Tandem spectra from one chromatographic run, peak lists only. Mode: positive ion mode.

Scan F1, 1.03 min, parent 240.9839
102.951 (14), 116.967 (8), 123.122 (10), 150.950 (12), 162.974 (100), 163.978 (13), 164.972 (6), 174.916 (9), 176.962 (7), 180.891 (8), 180.984 (52), 184.931 (7), 191.947 (11), 198.919 (9), 198.989 (8), 203.995 (8), 204.020 (10), 240.980 (5)

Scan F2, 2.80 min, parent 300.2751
124.948 (4), 140.143 (7), 153.038 (5), 162.971 (10), 167.100 (4), 180.981 (6), 198.094 (4), 219.132 (4), 224.124 (4), 227.198 (4), 240.981 (4), 243.726 (6), 252.109 (5), 254.113 (4), 257.248 (4), 264.014 (4), 264.227 (5), 267.160 (6), 275.202 (5), 280.161 (4), 298.167 (5), 300.278 (100)

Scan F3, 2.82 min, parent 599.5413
140.143 (17), 150.975 (9), 213.006 (10), 214.100 (10), 226.955 (11), 261.144 (10), 271.094 (10), 275.005 (11), 307.164 (11), 324.143 (9), 362.949 (10), 365.140 (10), 367.117 (11), 374.301 (9), 392.144 (10), 395.118 (10), 407.103 (10), 413.117 (10), 422.121 (10), 573.195 (10), 597.209 (14), 599.547 (100)

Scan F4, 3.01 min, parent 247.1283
111.978 (3), 121.031 (3), 139.061 (3), 145.101 (3), 147.051 (3), 148.062 (3), 151.070 (3), 155.111 (3), 165.117 (4), 173.065 (3), 178.120 (3), 180.059 (3), 187.081 (4), 189.092 (3), 197.098 (4), 199.076 (3), 205.088 (3), 206.098 (3), 216.067 (3), 226.089 (3), 245.117 (6), 247.131 (100)

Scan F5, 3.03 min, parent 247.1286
75.924 (2), 109.103 (2), 110.975 (2), 114.952 (2), 115.073 (2), 140.987 (2), 143.086 (2), 155.121 (2), 163.989 (2), 182.057 (3), 191.112 (2), 193.056 (2), 197.101 (2), 206.128 (2), 217.098 (2), 219.141 (2), 230.966 (3), 231.144 (2), 231.950 (2), 236.097 (2), 245.103 (2), 247.130 (100)

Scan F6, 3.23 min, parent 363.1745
111.151 (7), 120.089 (9), 121.116 (10), 123.080 (7), 145.099 (11), 147.049 (7), 163.111 (18), 181.122 (100), 182.126 (42), 201.046 (8), 203.106 (8), 205.079 (10), 205.105 (7), 222.124 (7), 229.089 (8), 285.045 (9), 320.260 (8), 338.063 (7), 347.103 (8), 361.160 (11), 361.194 (9), 363.174 (28)

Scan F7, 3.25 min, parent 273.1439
96.122 (8), 109.098 (7), 121.107 (7), 132.996 (7), 161.094 (6), 171.039 (7), 177.102 (6), 180.081 (6), 181.118 (7), 193.123 (7), 199.076 (8), 203.099 (14), 207.105 (7), 223.071 (6), 230.111 (6), 230.162 (6), 237.083 (12), 242.073 (6), 255.100 (6), 271.129 (6), 271.191 (10), 273.147 (100)

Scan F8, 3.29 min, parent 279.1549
99.039 (5), 101.003 (11), 113.065 (5), 134.169 (6), 149.095 (5), 180.982 (5), 183.077 (6), 193.119 (9), 203.105 (100), 204.109 (21), 214.132 (6), 215.065 (5), 218.111 (5), 221.116 (16), 231.128 (6), 235.127 (5), 247.153 (6), 253.996 (5), 261.143 (8), 277.142 (7), 277.174 (5), 279.155 (18)

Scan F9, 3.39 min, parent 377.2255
133.067 (9), 139.110 (9), 145.098 (8), 173.956 (12), 195.108 (10), 208.103 (9), 209.169 (9), 213.172 (9), 231.099 (10), 269.880 (9), 274.127 (11), 282.059 (9), 301.134 (12), 314.135 (9), 320.157 (9), 339.892 (9), 374.286 (9), 375.101 (10), 375.180 (18), 375.216 (22), 375.248 (10), 377.225 (100)

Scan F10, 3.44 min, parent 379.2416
137.064 (6), 143.084 (7), 144.002 (7), 149.080 (6), 159.089 (7), 173.096 (7), 181.126 (7), 191.139 (6), 235.171 (6), 237.150 (8), 244.111 (6), 249.030 (6), 272.186 (7), 303.042 (7), 314.195 (7), 315.207 (7), 319.126 (6), 343.253 (7), 377.125 (7), 377.204 (11), 377.235 (34), 379.244 (100)

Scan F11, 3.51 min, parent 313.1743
105.066 (6), 113.058 (6), 133.113 (7), 139.110 (7), 164.972 (7), 171.015 (8), 173.130 (7), 178.944 (7), 183.065 (6), 186.104 (9), 200.192 (6), 205.130 (9), 207.059 (7), 207.130 (6), 211.012 (6), 213.166 (6), 236.173 (7), 241.219 (7), 247.963 (8), 289.075 (6), 311.168 (8), 313.177 (100)

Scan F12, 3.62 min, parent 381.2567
174.040 (5), 187.151 (5), 203.140 (5), 213.128 (5), 231.124 (5), 234.101 (6), 265.212 (5), 267.173 (6), 287.915 (6), 295.146 (5), 301.205 (5), 303.195 (6), 307.151 (6), 317.215 (8), 327.193 (6), 333.203 (6), 334.185 (5), 361.260 (6), 365.128 (5), 379.205 (18), 379.241 (16), 381.259 (100)

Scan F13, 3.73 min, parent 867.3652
191.071 (2), 364.973 (2), 395.834 (2), 437.191 (3), 438.194 (4), 453.167 (100), 454.171 (36), 455.172 (14), 456.173 (6), 560.148 (2), 581.127 (2)

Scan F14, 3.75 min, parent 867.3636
438.194 (4), 453.167 (100), 454.171 (25), 455.169 (15), 456.167 (3)

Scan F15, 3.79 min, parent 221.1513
121.972 (5), 125.057 (5), 133.102 (5), 134.102 (7), 137.130 (5), 145.105 (6), 147.119 (6), 148.086 (5), 155.089 (5), 156.007 (5), 161.132 (19), 162.974 (5), 164.094 (5), 166.093 (6), 175.153 (5), 176.834 (4), 177.127 (8), 180.062 (5), 203.146 (5), 206.109 (5), 219.136 (5), 221.155 (100)

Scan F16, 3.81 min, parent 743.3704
107.964 (7), 202.174 (8), 270.947 (9), 287.244 (6), 294.931 (7), 329.170 (7), 330.188 (8), 334.207 (7), 334.247 (6), 391.207 (6), 393.964 (7), 437.192 (100), 438.196 (39), 439.197 (13), 453.166 (14), 537.241 (7), 569.846 (9), 577.301 (6), 618.816 (8), 681.496 (7), 723.068 (7), 741.394 (7)

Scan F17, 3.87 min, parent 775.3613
145.028 (5), 165.133 (8), 185.893 (7), 191.098 (6), 201.018 (5), 228.965 (7), 229.158 (5), 273.982 (6), 289.267 (6), 342.052 (7), 356.923 (5), 375.230 (6), 385.253 (6), 437.140 (6), 437.193 (100), 438.195 (36), 439.194 (5), 453.158 (13), 455.203 (6), 629.041 (5), 665.987 (6), 771.409 (8)

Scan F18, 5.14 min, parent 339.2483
151.079 (7), 155.108 (8), 157.087 (6), 162.968 (7), 184.947 (7), 249.090 (8), 260.963 (7), 260.995 (5), 265.176 (6), 273.179 (6), 275.169 (6), 275.883 (6), 292.863 (6), 292.890 (6), 304.110 (6), 319.231 (5), 326.177 (6), 327.188 (6), 337.107 (6), 337.193 (6), 337.236 (9), 339.252 (100)

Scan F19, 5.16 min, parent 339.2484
135.007 (5), 144.002 (5), 145.098 (5), 153.131 (4), 163.111 (4), 189.168 (4), 200.045 (4), 217.153 (4), 235.159 (4), 257.103 (4), 263.949 (7), 264.965 (4), 277.206 (4), 282.905 (6), 290.117 (5), 291.193 (15), 294.107 (4), 298.919 (5), 312.243 (4), 323.172 (4), 337.224 (4), 339.249 (100)

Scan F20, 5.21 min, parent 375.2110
115.078 (8), 121.000 (7), 158.969 (6), 159.074 (6), 220.939 (6), 223.137 (8), 250.099 (6), 257.148 (7), 279.109 (5), 279.228 (7), 288.926 (7), 296.101 (9), 315.123 (7), 325.768 (8), 326.063 (8), 331.885 (6), 335.156 (7), 357.212 (7), 358.221 (6), 373.151 (7), 373.268 (7), 375.215 (100)

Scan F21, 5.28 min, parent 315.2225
45.037 (5), 116.986 (7), 132.994 (7), 137.995 (6), 145.067 (6), 147.124 (6), 175.108 (5), 177.139 (8), 187.072 (7), 189.161 (6), 225.109 (7), 226.158 (6), 232.930 (6), 235.129 (6), 235.202 (18), 253.214 (6), 258.907 (8), 276.939 (8), 277.217 (6), 279.225 (6), 313.214 (29), 315.226 (100)

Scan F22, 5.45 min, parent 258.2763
139.112 (4), 145.122 (6), 148.081 (4), 171.135 (6), 174.029 (5), 180.957 (5), 198.111 (5), 201.190 (5), 217.156 (5), 235.055 (5), 256.272 (5), 256.296 (8), 258.279 (100)

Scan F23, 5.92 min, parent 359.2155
147.111 (7), 172.011 (6), 218.173 (7), 220.937 (9), 223.978 (7), 237.136 (5), 239.140 (6), 245.114 (7), 247.203 (6), 266.175 (6), 275.966 (8), 276.955 (5), 280.164 (9), 289.166 (6), 301.934 (5), 319.000 (9), 333.250 (8), 340.317 (6), 344.874 (7), 357.200 (18), 357.258 (6), 359.220 (100)

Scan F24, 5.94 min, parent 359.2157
109.100 (6), 131.086 (7), 190.067 (9), 196.157 (9), 199.030 (6), 199.109 (7), 205.118 (7), 227.173 (6), 229.037 (6), 234.231 (7), 237.149 (7), 263.163 (6), 287.135 (7), 293.166 (7), 293.207 (6), 295.005 (8), 322.160 (8), 356.058 (7), 357.139 (8), 357.202 (14), 357.317 (8), 359.217 (100)

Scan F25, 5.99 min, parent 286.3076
102.091 (7), 113.970 (6), 127.041 (6), 179.104 (7), 186.004 (7), 194.167 (5), 209.132 (6), 210.108 (5), 220.939 (6), 229.101 (9), 234.954 (6), 239.232 (7), 244.046 (7), 245.111 (7), 254.138 (7), 257.110 (7), 260.944 (6), 262.957 (5), 268.299 (9), 284.214 (5), 284.301 (12), 286.312 (100)

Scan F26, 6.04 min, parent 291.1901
107.968 (6), 137.096 (7), 149.025 (7), 160.135 (22), 168.028 (7), 170.061 (5), 171.093 (6), 204.956 (8), 214.919 (6), 219.102 (5), 219.170 (8), 231.102 (7), 248.048 (6), 271.127 (6), 272.212 (7), 272.291 (7), 273.216 (14), 274.226 (5), 289.108 (5), 289.174 (21), 289.218 (11), 291.193 (100)

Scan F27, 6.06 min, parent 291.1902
105.070 (3), 140.102 (2), 142.117 (3), 144.097 (3), 147.114 (3), 160.134 (14), 161.139 (3), 172.105 (3), 175.113 (3), 179.096 (3), 221.113 (3), 224.986 (3), 226.947 (4), 233.092 (3), 246.996 (3), 247.173 (4), 266.942 (3), 266.984 (3), 269.135 (3), 289.175 (7), 289.221 (5), 291.195 (100)

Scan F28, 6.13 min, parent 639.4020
162.938 (10), 169.120 (10), 210.088 (8), 246.164 (9), 301.142 (8), 359.225 (15), 360.218 (16), 362.240 (11), 392.896 (10), 393.200 (8), 435.152 (10), 477.155 (8), 486.850 (8), 495.930 (10), 525.326 (8), 538.711 (9), 552.841 (9), 590.330 (8), 636.353 (9), 637.142 (10), 637.805 (9), 639.401 (100)

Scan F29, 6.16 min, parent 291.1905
103.042 (6), 133.071 (7), 133.099 (6), 137.061 (7), 140.110 (8), 149.022 (12), 151.111 (8), 158.122 (8), 160.133 (35), 196.930 (9), 220.930 (6), 236.204 (9), 249.112 (7), 249.187 (6), 273.220 (12), 289.108 (10), 289.141 (10), 289.190 (11), 289.211 (8), 291.192 (100)

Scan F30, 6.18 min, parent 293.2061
103.093 (9), 111.045 (9), 121.099 (7), 132.070 (10), 134.104 (10), 149.023 (11), 149.107 (10), 158.120 (9), 160.135 (37), 165.133 (9), 181.990 (7), 190.167 (8), 206.161 (8), 219.170 (7), 223.925 (11), 226.958 (8), 244.065 (8), 244.140 (7), 291.104 (7), 291.192 (68), 291.246 (8), 293.209 (100)

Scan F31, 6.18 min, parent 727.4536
149.059 (6), 166.129 (6), 171.096 (6), 189.089 (7), 225.151 (7), 248.143 (7), 259.942 (6), 337.113 (6), 347.125 (5), 381.253 (5), 459.840 (5), 524.816 (5), 547.321 (5), 610.290 (6), 626.808 (5), 650.389 (7), 651.156 (6), 651.471 (5), 681.895 (6), 708.240 (5), 725.408 (6), 727.458 (100)

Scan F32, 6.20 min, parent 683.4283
88.026 (2), 179.120 (2), 254.999 (3), 271.156 (2), 291.200 (2), 320.182 (2), 363.275 (2), 369.213 (2), 371.078 (3), 371.170 (3), 404.253 (2), 434.299 (3), 487.317 (2), 498.892 (2), 536.313 (2), 569.242 (2), 584.880 (2), 591.396 (3), 664.940 (2), 679.489 (4), 680.484 (2), 683.435 (100)

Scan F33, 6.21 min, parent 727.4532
139.108 (5), 177.096 (4), 226.958 (4), 261.169 (5), 283.190 (5), 313.183 (5), 319.221 (4), 325.057 (4), 331.168 (4), 347.188 (5), 401.178 (5), 435.100 (5), 448.844 (4), 456.320 (4), 496.303 (4), 543.258 (5), 610.752 (4), 631.314 (4), 674.065 (5), 709.432 (4), 725.440 (4), 727.459 (100)

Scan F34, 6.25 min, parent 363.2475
95.086 (9), 123.085 (8), 138.934 (9), 160.998 (8), 175.013 (8), 176.070 (8), 188.119 (7), 188.914 (8), 197.132 (7), 210.894 (7), 226.958 (8), 255.173 (10), 286.317 (7), 297.188 (8), 298.183 (8), 305.156 (7), 317.215 (6), 353.382 (7), 356.194 (6), 361.169 (7), 361.231 (12), 363.251 (100)

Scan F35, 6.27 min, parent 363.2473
149.095 (6), 158.963 (7), 183.068 (6), 189.163 (6), 196.124 (6), 203.177 (8), 205.082 (7), 205.125 (8), 209.101 (8), 219.014 (7), 226.173 (9), 226.949 (12), 232.077 (8), 285.183 (7), 286.308 (7), 321.140 (6), 321.165 (6), 335.270 (7), 342.730 (7), 361.233 (22), 361.271 (6), 363.251 (100)

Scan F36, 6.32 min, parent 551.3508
115.076 (3), 128.957 (3), 171.049 (2), 171.067 (3), 189.092 (2), 199.132 (3), 214.123 (3), 215.085 (7), 231.129 (2), 243.139 (2), 279.199 (2), 303.146 (3), 309.128 (2), 331.182 (3), 385.223 (2), 419.178 (3), 465.251 (6), 466.276 (3), 493.549 (3), 506.509 (3), 509.231 (3), 551.355 (100)

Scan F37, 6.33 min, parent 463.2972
138.102 (7), 155.071 (7), 160.920 (7), 167.152 (11), 171.062 (7), 172.063 (10), 193.106 (8), 232.129 (6), 269.148 (7), 274.978 (7), 282.119 (6), 293.207 (6), 311.203 (10), 336.875 (7), 339.176 (6), 378.201 (7), 379.204 (7), 385.293 (7), 419.198 (7), 424.192 (7), 439.081 (9), 463.302 (100)

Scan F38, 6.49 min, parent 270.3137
107.085 (5), 134.024 (6), 157.105 (7), 184.076 (5), 195.173 (6), 201.947 (7), 205.153 (5), 214.922 (6), 219.090 (6), 227.066 (5), 232.147 (6), 233.188 (6), 253.197 (6), 268.192 (6), 268.303 (6), 270.315 (100)

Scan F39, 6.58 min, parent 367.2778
135.120 (8), 145.016 (7), 149.092 (9), 151.075 (8), 158.976 (7), 159.079 (7), 164.918 (8), 189.084 (7), 202.876 (7), 218.940 (10), 223.130 (7), 248.958 (8), 277.226 (10), 288.155 (9), 325.236 (10), 328.204 (8), 339.114 (9), 364.244 (7), 365.128 (11), 365.345 (9), 365.433 (7), 367.281 (100)

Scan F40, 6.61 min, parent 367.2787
129.091 (7), 130.054 (5), 175.036 (6), 228.062 (5), 266.097 (6), 270.060 (5), 279.195 (6), 285.183 (5), 293.178 (6), 297.119 (7), 299.119 (5), 302.138 (5), 309.219 (7), 311.126 (5), 317.172 (5), 319.217 (10), 323.151 (5), 349.141 (5), 350.273 (5), 365.129 (7), 365.267 (5), 367.281 (100)

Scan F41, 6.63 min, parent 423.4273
117.070 (9), 135.002 (8), 140.143 (20), 141.154 (12), 181.064 (8), 209.106 (9), 228.152 (8), 273.106 (9), 275.163 (8), 336.900 (8), 341.224 (9), 343.128 (10), 361.964 (12), 365.227 (9), 380.386 (8), 384.192 (9), 385.177 (10), 404.941 (8), 408.356 (8), 416.509 (8), 421.219 (14), 423.431 (100)

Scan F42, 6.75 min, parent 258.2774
123.117 (7), 133.062 (7), 144.138 (7), 162.976 (7), 175.034 (6), 201.913 (6), 216.099 (9), 234.942 (6), 240.268 (7), 251.114 (6), 256.301 (11), 258.279 (100)

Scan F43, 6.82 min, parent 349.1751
94.018 (4), 109.098 (5), 137.103 (5), 153.021 (4), 171.026 (5), 185.979 (4), 209.114 (4), 211.070 (7), 248.105 (5), 264.023 (4), 277.107 (4), 284.205 (6), 309.200 (24), 310.205 (7), 332.222 (5), 349.178 (100)

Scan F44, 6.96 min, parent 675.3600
130.988 (8), 207.107 (7), 271.130 (8), 300.197 (7), 323.240 (8), 334.956 (7), 346.876 (7), 349.176 (100), 350.180 (43), 351.174 (8), 364.060 (10), 384.137 (7), 400.834 (8), 444.183 (10), 499.264 (8), 503.297 (7), 512.789 (7), 566.078 (7), 621.808 (8), 625.451 (7), 671.307 (7), 673.392 (7)

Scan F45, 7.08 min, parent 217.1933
96.114 (56), 125.133 (74), 133.129 (73), 134.125 (100), 159.122 (95), 161.966 (77), 178.115 (92), 183.081 (94), 184.960 (82), 215.082 (58), 215.118 (63), 215.171 (44)

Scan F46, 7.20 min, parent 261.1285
147.984 (7), 184.079 (6), 206.918 (7), 226.146 (8), 235.159 (9), 259.076 (7), 259.124 (7), 259.273 (9), 261.128 (100)

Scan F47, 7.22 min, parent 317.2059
111.115 (6), 123.084 (8), 146.104 (7), 149.058 (5), 159.099 (5), 172.847 (9), 187.140 (7), 189.135 (6), 252.108 (7), 256.064 (9), 273.234 (7), 278.902 (7), 279.191 (6), 281.260 (6), 305.899 (6), 314.198 (7), 315.087 (6), 315.112 (7), 315.149 (10), 315.189 (8), 315.226 (56), 317.206 (100)

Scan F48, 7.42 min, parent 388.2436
145.100 (7), 166.124 (7), 189.130 (8), 252.146 (8), 269.206 (6), 275.152 (8), 277.183 (7), 278.939 (6), 295.132 (6), 302.207 (7), 307.241 (8), 311.231 (7), 317.924 (9), 319.226 (24), 320.230 (9), 323.233 (9), 341.176 (6), 344.220 (7), 368.337 (7), 369.193 (7), 385.289 (7), 388.245 (100)

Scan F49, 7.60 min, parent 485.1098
140.072 (8), 147.106 (9), 199.095 (9), 237.125 (7), 239.097 (8), 300.084 (7), 301.060 (6), 341.048 (7), 349.197 (7), 356.934 (8), 403.165 (8), 425.304 (7), 431.309 (7), 437.082 (7), 438.973 (8), 443.270 (8), 463.808 (7), 464.241 (7), 482.271 (10), 482.535 (6), 483.353 (8), 485.111 (100)

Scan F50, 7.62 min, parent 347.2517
153.960 (7), 155.150 (7), 159.082 (7), 200.846 (7), 235.214 (7), 242.116 (7), 251.161 (6), 256.258 (7), 259.009 (6), 260.928 (7), 262.306 (7), 279.092 (8), 280.900 (8), 281.237 (7), 281.912 (9), 286.313 (9), 306.196 (7), 339.704 (9), 345.081 (7), 345.180 (11), 345.240 (17), 347.255 (100)

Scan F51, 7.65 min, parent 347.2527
123.080 (5), 149.097 (5), 161.134 (5), 178.990 (4), 181.118 (5), 220.945 (6), 249.093 (5), 259.955 (5), 270.924 (5), 273.186 (6), 279.232 (4), 297.153 (5), 307.256 (4), 327.243 (4), 339.235 (6), 345.151 (5), 345.242 (3), 347.257 (100)

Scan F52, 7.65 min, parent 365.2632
124.986 (6), 158.963 (7), 197.140 (5), 199.092 (7), 203.046 (6), 238.052 (7), 278.896 (6), 279.225 (5), 317.084 (5), 363.255 (11), 365.265 (100)

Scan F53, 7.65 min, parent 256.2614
56.964 (4), 158.989 (4), 163.152 (2), 196.914 (3), 212.060 (3), 213.925 (3), 226.958 (4), 239.143 (3), 250.941 (3), 256.265 (100)

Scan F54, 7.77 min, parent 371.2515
105.068 (7), 121.105 (10), 179.141 (7), 206.163 (9), 216.935 (8), 220.931 (7), 227.122 (7), 242.141 (8), 243.971 (7), 260.886 (7), 288.932 (7), 309.278 (6), 325.208 (7), 329.236 (9), 341.864 (8), 352.376 (9), 355.064 (8), 368.389 (11), 369.208 (9), 369.234 (14), 369.301 (8), 371.255 (100)

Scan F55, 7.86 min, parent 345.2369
134.997 (6), 152.111 (5), 187.148 (9), 233.082 (8), 240.230 (6), 274.113 (6), 283.216 (5), 301.214 (4), 302.245 (7), 313.285 (5), 317.243 (6), 332.099 (5), 343.226 (24), 345.239 (100)

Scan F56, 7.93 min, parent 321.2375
93.069 (7), 121.109 (5), 135.120 (5), 189.037 (5), 217.191 (8), 227.167 (7), 241.194 (7), 244.917 (5), 259.201 (6), 274.885 (5), 277.213 (15), 284.934 (5), 301.225 (7), 310.680 (8), 319.081 (6), 319.138 (22), 319.198 (10), 319.223 (29), 319.298 (5), 321.239 (100)

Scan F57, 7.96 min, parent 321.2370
135.113 (4), 147.118 (5), 149.131 (6), 151.128 (5), 153.124 (4), 184.893 (5), 201.159 (6), 229.195 (5), 231.217 (6), 235.165 (5), 241.191 (5), 259.955 (6), 261.127 (5), 275.199 (6), 276.932 (5), 277.214 (17), 278.229 (5), 279.032 (4), 281.905 (6), 319.135 (10), 319.226 (14), 321.241 (100)

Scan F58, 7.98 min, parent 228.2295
98.094 (5), 105.933 (5), 111.120 (6), 128.950 (5), 129.118 (5), 136.977 (5), 143.993 (4), 145.929 (4), 150.100 (5), 158.962 (5), 163.009 (4), 165.125 (4), 167.994 (5), 181.946 (5), 185.087 (5), 186.955 (12), 187.121 (6), 204.961 (4), 209.005 (5), 210.235 (6), 220.167 (5), 228.232 (100)

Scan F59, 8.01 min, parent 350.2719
151.113 (15), 161.129 (12), 179.104 (18), 209.047 (19), 221.118 (27), 338.996 (13), 347.261 (18), 350.273 (100)

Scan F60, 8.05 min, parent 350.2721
218.177 (23), 230.824 (19), 250.011 (17), 279.245 (25), 291.921 (21), 307.109 (18), 326.038 (21), 348.257 (32), 350.274 (100)

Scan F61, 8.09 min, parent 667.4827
151.112 (7), 184.893 (7), 199.168 (8), 245.080 (8), 323.266 (8), 328.140 (7), 337.134 (8), 343.224 (7), 345.241 (100), 346.242 (19), 347.244 (17), 349.260 (12), 380.860 (8), 413.270 (8), 416.863 (8), 424.898 (8), 426.117 (7), 439.223 (10), 448.250 (7), 465.215 (8), 603.054 (9), 665.404 (8)

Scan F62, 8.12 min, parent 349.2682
109.104 (2), 135.127 (2), 145.062 (2), 145.100 (2), 155.088 (2), 158.092 (2), 159.114 (2), 164.068 (2), 165.127 (2), 179.148 (4), 185.114 (2), 207.139 (2), 213.160 (2), 218.163 (2), 223.112 (3), 313.168 (2), 318.165 (2), 346.230 (3), 347.254 (19), 347.301 (2), 347.718 (2), 349.271 (100)

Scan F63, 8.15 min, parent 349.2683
95.084 (2), 121.100 (3), 133.102 (3), 143.081 (3), 147.113 (2), 149.063 (3), 159.119 (2), 163.156 (4), 177.090 (2), 227.137 (3), 258.893 (2), 261.185 (3), 265.198 (2), 281.915 (2), 283.203 (3), 291.121 (3), 326.871 (2), 329.250 (2), 347.120 (2), 347.213 (4), 347.253 (14), 349.270 (100)

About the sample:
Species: Cyanobacteria
Instrument: maXis
Preparation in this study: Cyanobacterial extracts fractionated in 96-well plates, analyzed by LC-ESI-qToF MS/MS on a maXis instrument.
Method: LC-ESI-qToF MS/MS, maXis
Title: Cyanobacteria
Repository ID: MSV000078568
